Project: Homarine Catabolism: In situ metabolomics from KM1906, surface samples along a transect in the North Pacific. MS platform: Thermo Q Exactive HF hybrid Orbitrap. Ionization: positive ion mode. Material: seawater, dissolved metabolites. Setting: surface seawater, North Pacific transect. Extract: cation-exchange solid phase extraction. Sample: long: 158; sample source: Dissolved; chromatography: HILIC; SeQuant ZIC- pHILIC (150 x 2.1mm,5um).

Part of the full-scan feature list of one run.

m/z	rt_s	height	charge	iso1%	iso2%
83.086	103	2.1e5	-	-	-
148.097	103	1.9e5	-	-	-
163.133	104	3.0e7	1	9	-
180.159	104	9.6e6	1	9	-
107.071	104	2.8e6	1	4	-
149.060	104	2.2e6	1	11	-
89.060	104	1.3e6	-	-	-
211.096	104	1.1e6	1	8	-
208.191	104	1.0e6	1	11	-
251.185	104	9.4e5	1	13	-
130.086	104	5.9e5	1	8	-
105.034	104	5.0e5	-	-	-
144.138	104	3.9e5	-	-	-
256.154	104	3.6e5	1	11	-
101.096	104	2.4e5	-	-	-
228.123	104	2.1e5	-	-	-
262.165	104	1.4e5	-	-	-
191.128	105	2.4e5	-	-	-
169.122	105	1.9e5	-	-	-
208.154	106	2.0e5	-	-	-
210.058	106	1.4e5	-	-	-
89.071	106	1.4e5	-	-	-
204.102	107	2.9e5	1	17	-
155.107	107	1.8e5	-	-	-
109.101	107	1.7e5	-	-	-
107.086	107	1.7e5	-	-	-
97.065	107	1.5e5	-	-	-
168.138	107	1.5e5	-	-	-
171.149	107	1.3e7	1	10	-
149.117	107	1.7e6	1	6	8
73.065	107	1.2e6	1	4	-
275.142	107	4.4e5	1	16	-
166.144	107	4.1e5	-	-	-
230.084	107	3.9e5	1	12	-
183.102	107	3.0e5	-	-	-
213.160	107	2.4e5	-	-	-
246.170	107	2.3e5	-	-	-
212.074	107	2.1e5	-	-	-
131.107	107	2.0e5	-	-	-
241.227	107	1.5e5	-	-	-
123.117	107	1.4e5	-	-	-
237.169	107	1.3e5	-	-	-
218.139	107	1.2e5	-	-	-
196.169	108	1.2e7	1	12	-
198.185	108	4.2e6	1	12	-
225.196	108	4.5e5	1	16	-
179.128	108	2.1e5	-	-	-
91.055	108	1.7e5	-	-	-
379.332	108	1.5e5	-	-	-
230.139	108	1.2e5	-	-	-
194.154	109	1.2e6	1	17	-
179.064	109	4.6e5	1	10	-
229.227	109	2.7e5	-	-	-
172.133	109	2.2e5	-	-	-
156.138	109	2.1e5	-	-	-
141.091	109	1.3e5	-	-	-
184.169	110	4.6e7	1	12	1
193.143	110	1.5e6	1	9	-
210.170	110	6.5e5	1	13	-
367.332	110	3.7e5	1	23	-
136.076	110	3.4e5	-	-	-
238.201	110	3.2e5	1	13	-
102.092	110	2.4e5	-	-	-
286.157	110	2.3e5	-	-	-
186.149	110	1.8e5	-	-	-
196.118	110	1.5e5	-	-	-
240.065	110	1.3e5	1	26	-
142.123	111	1.8e6	1	9	-
117.091	111	2.3e5	-	-	-
136.105	111	1.6e5	-	-	-
135.102	112	3.4e6	1	7	2
152.128	112	6.5e5	1	7	17
139.075	112	1.7e5	-	-	-
198.149	112	1.4e5	-	-	-
331.214	112	1.4e5	1	36	-
388.254	112	1.4e5	-	-	-
195.092	113	9.0e5	1	14	-
165.112	113	4.3e5	-	-	-
184.133	113	3.1e5	1	11	-
128.107	113	2.4e5	-	-	-
134.090	113	1.3e5	-	-	-
172.076	114	4.1e5	-	-	-
182.139	114	2.5e5	-	-	-
139.112	114	1.4e5	-	-	-
156.081	114	1.4e5	-	-	-
128.954	114	1.4e5	-	-	-
344.228	115	1.8e5	1	21	-
125.036	116	2.7e5	-	-	-
158.060	116	1.6e5	-	-	-
166.086	117	2.5e6	1	9	-
276.065	117	4.6e5	1	22	-
244.191	117	3.7e5	1	13	-
226.180	117	3.6e5	1	18	-
115.076	117	2.2e5	-	-	-
289.248	117	2.2e5	1	19	-
162.091	117	2.0e5	-	-	-
222.091	117	1.7e5	-	-	-
133.086	117	1.6e5	-	-	-
182.060	117	1.6e5	-	-	-
220.097	117	1.3e5	-	-	-
116.071	117	1.2e5	-	-	-
300.201	118	2.6e5	-	-	-
125.060	118	1.6e5	-	-	-
154.086	118	1.3e5	-	-	-
168.102	118	1.3e5	-	-	-
152.107	118	1.3e5	-	-	-
196.155	118	1.1e5	-	-	-
143.107	119	2.7e5	-	-	-
179.128	119	2.0e5	-	-	-
172.039	119	6.4e5	1	12	-
121.086	119	3.4e5	-	-	-
185.117	119	3.0e5	1	16	-
126.091	119	2.1e5	-	-	-
151.091	119	1.8e5	-	-	-
125.096	119	1.6e5	-	-	-
130.065	119	1.4e5	-	-	-
190.050	120	3.3e6	1	13	-
167.107	120	6.7e5	1	10	-
148.076	120	2.0e5	-	-	-
250.086	121	9.7e5	1	20	-
157.076	121	5.2e5	1	11	-
248.185	121	4.4e5	1	13	-
239.149	122	4.0e5	1	12	-
256.175	122	2.2e5	-	-	-
207.092	122	2.1e5	-	-	-
100.076	123	3.3e6	1	5	-
211.086	123	8.8e5	1	15	-
196.076	123	2.3e5	1	17	-
183.055	123	2.2e5	1	18	-
138.091	124	6.4e5	1	10	-
302.196	124	4.0e5	1	16	-
536.209	125	3.0e5	1	18	-
264.065	125	2.7e5	1	17	-
127.039	125	2.3e5	-	-	-
117.102	125	2.2e5	-	-	-
219.057	125	1.5e5	-	-	-
246.206	125	1.3e5	-	-	-
291.137	125	1.1e5	-	-	-
152.128	126	1.1e6	1	8	-
135.102	126	8.6e5	-	-	-
117.091	126	3.0e5	-	-	-
112.076	126	2.7e5	-	-	-
212.164	126	1.3e5	-	-	-
149.023	127	4.0e5	1	11	-
114.091	128	5.2e7	1	7	-
195.123	128	2.5e6	1	8	-
132.102	128	6.5e5	-	-	-
212.149	128	5.0e5	-	-	-
155.118	128	3.8e5	1	14	-
103.087	128	2.8e5	-	-	-
115.089	128	1.8e5	-	-	-
297.049	128	1.4e5	-	-	-
160.076	129	4.2e5	1	13	-
134.060	129	1.7e5	-	-	-
181.076	131	3.9e5	-	-	-
171.102	131	1.3e5	-	-	-
234.170	131	1.2e5	-	-	-
131.060	132	9.8e5	1	12	-
251.081	132	5.2e5	1	20	-
154.050	132	5.1e5	1	9	-
135.096	132	4.4e5	1	11	-
186.055	132	1.6e5	-	-	-
182.154	132	1.3e5	-	-	-
200.164	132	1.2e5	-	-	-
224.070	132	2.6e6	1	18	3
206.081	132	2.2e5	-	-	-
146.060	133	6.2e6	1	11	3
202.180	133	2.9e6	1	13	-
239.081	133	2.1e6	1	18	-
227.175	133	6.8e5	1	13	-
248.070	133	2.4e5	1	23	-
155.107	133	2.3e5	-	-	-
188.128	133	1.5e5	-	-	-
200.070	134	4.2e6	1	13	7
198.055	134	1.5e6	1	16	-
226.050	134	1.3e6	1	14	-
223.970	134	1.1e6	1	11	92
124.076	134	4.7e5	1	11	-
98.060	134	2.9e5	-	-	-
116.017	134	2.7e5	-	-	-
187.144	134	1.6e5	-	-	-
149.071	134	1.6e5	-	-	-
216.102	134	1.3e5	-	-	-
277.061	134	1.3e5	-	-	-
174.055	135	1.1e8	1	13	2
188.070	135	6.6e6	1	14	2
151.096	135	5.5e6	1	6	1
168.123	135	3.3e6	1	6	8
177.065	135	2.8e6	-	-	-
110.060	135	2.5e6	1	9	-
201.066	135	2.4e6	1	13	-
214.050	135	2.2e6	1	16	-
202.086	135	2.0e6	1	11	-
88.040	135	1.6e6	-	-	-
197.071	135	1.5e6	1	13	-
239.139	135	1.4e6	1	16	-
150.076	135	1.3e6	1	6	62
223.086	135	1.1e6	1	14	-
225.066	135	1.0e6	1	17	-
190.050	135	9.8e5	1	12	-
178.068	135	9.7e5	-	-	-
213.066	135	9.4e5	-	-	-
166.086	135	8.7e5	1	8	-
284.197	135	8.1e5	1	16	-
173.071	135	7.6e5	-	-	-
161.071	135	6.9e5	1	14	-
266.081	135	6.1e5	-	-	-
171.055	135	5.9e5	1	19	-
196.154	135	4.8e5	-	-	-
130.086	135	4.5e5	-	-	-
169.076	135	4.3e5	1	11	-
199.050	135	4.0e5	-	-	-
215.081	135	3.8e5	-	-	-
186.112	135	3.6e5	-	-	-
195.134	135	3.6e5	-	-	-
158.117	135	3.5e5	-	-	-
180.102	135	3.5e5	-	-	-
216.065	135	3.4e5	1	16	-
215.045	135	3.4e5	-	-	-
175.052	135	3.4e5	-	-	-
249.066	135	3.1e5	-	-	-
89.060	135	3.0e5	-	-	-
172.039	135	3.0e5	-	-	-
241.060	135	2.9e5	1	12	12
227.045	135	2.9e5	-	-	-
144.102	135	2.8e5	-	-	-
267.076	135	2.7e5	1	24	-
242.045	135	2.7e5	-	-	-
184.133	135	2.5e5	-	-	-
128.049	135	2.5e5	-	-	-
217.061	135	2.4e5	-	-	-
187.086	135	2.3e5	-	-	-
265.061	135	2.3e5	-	-	-
194.045	135	2.2e5	-	-	-
156.102	135	2.1e5	-	-	-
227.081	135	2.1e5	-	-	-
164.070	135	2.0e5	-	-	-
137.071	135	2.0e5	-	-	-
263.081	135	2.0e5	-	-	-
130.065	135	2.0e5	-	-	-
237.066	135	2.0e5	-	-	-
95.086	135	1.9e5	-	-	-
255.076	135	1.9e5	-	-	-
204.065	135	1.8e5	-	-	-
178.050	135	1.8e5	-	-	-
94.029	135	1.7e5	-	-	-
221.071	135	1.6e5	-	-	-
203.081	135	1.6e5	-	-	-
232.154	135	1.5e5	-	-	-
170.060	135	1.5e5	-	-	-
243.076	135	1.5e5	-	-	-
208.097	135	1.4e5	-	-	-
191.045	135	1.4e5	-	-	-
264.180	135	1.4e5	-	-	-
240.077	135	1.4e5	-	-	-
292.060	135	1.4e5	-	-	-
317.092	135	1.4e5	-	-	-
133.086	135	1.4e5	-	-	-
227.139	135	1.3e5	-	-	-
291.076	135	1.3e5	-	-	-
230.081	135	1.2e5	-	-	-
212.070	135	1.1e5	-	-	-
140.034	136	7.1e6	1	8	1
247.166	136	5.1e6	1	13	-
124.087	136	2.5e6	1	7	-
119.061	136	1.8e6	1	8	-
122.024	136	1.4e6	1	9	-
189.066	136	1.1e6	1	14	-
163.050	136	4.3e5	1	10	-
131.118	136	3.7e5	-	-	-
187.050	136	3.0e5	-	-	-
217.107	136	3.0e5	-	-	-
280.175	136	1.9e5	-	-	-
173.081	136	1.2e5	-	-	-
198.066	136	1.2e5	-	-	-
125.071	138	4.4e5	1	7	-
89.108	138	2.7e5	-	-	-
225.207	138	1.4e5	-	-	-
86.061	141	3.1e5	-	-	-
138.055	142	1.1e6	-	-	-
62.061	142	3.7e5	-	-	-
75.100	142	2.0e5	-	-	-
175.075	142	1.4e5	-	-	-
87.092	143	4.2e5	-	-	-
170.071	144	4.9e5	1	16	-
122.024	144	3.2e5	-	-	-
111.056	144	1.4e5	-	-	-
128.954	145	2.1e5	-	-	-
148.058	146	3.0e5	-	-	-
97.048	148	1.4e5	-	-	-
101.062	148	1.2e5	-	-	-
113.108	149	2.5e6	-	-	-
89.071	149	4.0e5	-	-	-
314.185	149	2.1e5	-	-	-
144.982	149	2.0e5	-	-	-
147.055	150	2.6e6	-	-	-
359.242	150	1.7e5	-	-	-
163.039	152	1.2e5	-	-	-
75.100	154	2.1e5	-	-	-
146.060	154	5.7e6	1	11	3
139.058	154	1.2e5	-	-	-
123.055	157	1.9e5	-	-	-
86.060	157	1.8e5	-	-	-
97.040	163	6.4e5	1	5	7
62.061	163	3.4e5	-	-	-
96.045	165	1.2e7	1	7	2
339.264	165	2.8e5	-	-	-
97.040	166	6.3e5	1	6	7
75.100	166	2.0e5	-	-	-
102.059	167	2.0e5	-	-	-
86.061	172	1.5e5	-	-	-
69.045	173	1.3e5	-	-	-
96.081	174	5.4e5	-	-	-
125.071	174	1.6e5	-	-	-
120.056	175	3.9e5	1	9	-
175.039	175	1.8e5	-	-	-
75.100	178	1.9e5	-	-	-
131.118	183	2.7e5	-	-	-
162.055	188	1.9e5	-	-	-
125.071	189	2.0e5	-	-	-
116.107	190	2.7e5	-	-	-
124.039	194	2.7e5	-	-	-
139.050	195	1.2e5	-	-	-
141.037	199	1.3e5	-	-	-
122.024	200	9.4e5	-	-	-
140.034	202	1.3e6	-	-	-
150.055	205	2.2e5	1	13	-
126.055	205	1.1e5	-	-	-
135.055	206	3.8e5	1	11	-
120.056	206	1.5e5	-	-	-
126.055	209	1.1e5	-	-	-
135.055	212	3.9e5	-	-	-
126.055	213	1.2e5	-	-	-
341.103	216	5.4e5	-	-	-
296.045	216	3.0e6	-	-	-
115.123	216	5.1e5	-	-	-
182.165	216	1.7e5	-	-	-
269.035	217	2.9e5	-	-	-
125.071	221	2.2e5	1	10	-
75.056	221	1.7e5	-	-	-
92.037	224	8.2e5	-	-	-
127.049	224	2.9e5	-	-	-
190.964	226	1.2e5	-	-	-
124.039	227	1.9e7	1	8	2
116.071	227	9.8e5	-	-	-
125.036	227	2.1e5	-	-	-
130.053	227	1.5e5	-	-	-
165.066	227	1.3e5	-	-	-
97.040	230	4.9e5	1	7	-
115.123	230	4.9e5	-	-	-
110.060	231	4.3e5	1	9	-
75.100	231	2.0e5	-	-	-
88.076	240	1.3e6	-	-	-
140.034	244	1.8e5	1	10	-
112.062	245	2.0e5	-	-	-
100.076	246	2.4e5	1	7	-
118.065	248	1.6e6	-	-	-
140.034	248	1.9e5	-	-	-
95.024	252	1.6e5	-	-	-
172.039	254	2.0e5	1	13	-
190.050	257	1.4e6	1	13	2
131.118	258	2.2e5	-	-	-
87.092	260	2.4e5	-	-	-
139.050	264	2.1e5	-	-	-
383.153	264	1.8e5	1	16	-
200.070	264	1.3e5	1	14	-
87.092	272	2.7e5	-	-	-
131.118	272	2.3e5	-	-	-
125.071	277	2.0e5	-	-	-
163.050	279	5.4e5	1	13	-
85.051	279	4.6e5	-	-	-
62.061	279	3.2e5	-	-	-
98.051	280	2.3e5	-	-	-
116.107	281	3.0e5	-	-	-
98.051	284	2.6e5	-	-	-
284.197	287	3.1e5	-	-	-
97.042	289	1.8e5	-	-	-
102.059	289	1.4e5	-	-	-
96.045	289	1.4e7	1	7	2
131.118	289	2.2e5	-	-	-
107.967	297	2.0e5	-	-	-
265.003	300	2.3e5	-	-	-
112.062	300	2.2e5	-	-	-
100.076	301	2.5e5	1	6	-
87.092	307	2.8e5	-	-	-
135.096	310	1.3e5	-	-	-
181.102	313	2.9e5	1	11	-
97.084	315	1.6e5	-	-	-
136.994	317	1.3e5	-	-	-
135.096	318	1.7e5	1	19	-
96.081	323	5.1e5	-	-	-
131.118	323	2.2e5	-	-	-
97.084	324	3.7e5	-	-	-
136.050	324	3.0e5	-	-	-
135.096	324	1.6e5	1	17	-
136.050	331	3.0e5	-	-	-
162.055	331	2.1e5	-	-	-
127.050	336	2.3e5	-	-	-
128.954	336	1.6e5	-	-	-
207.124	336	3.9e5	-	-	-
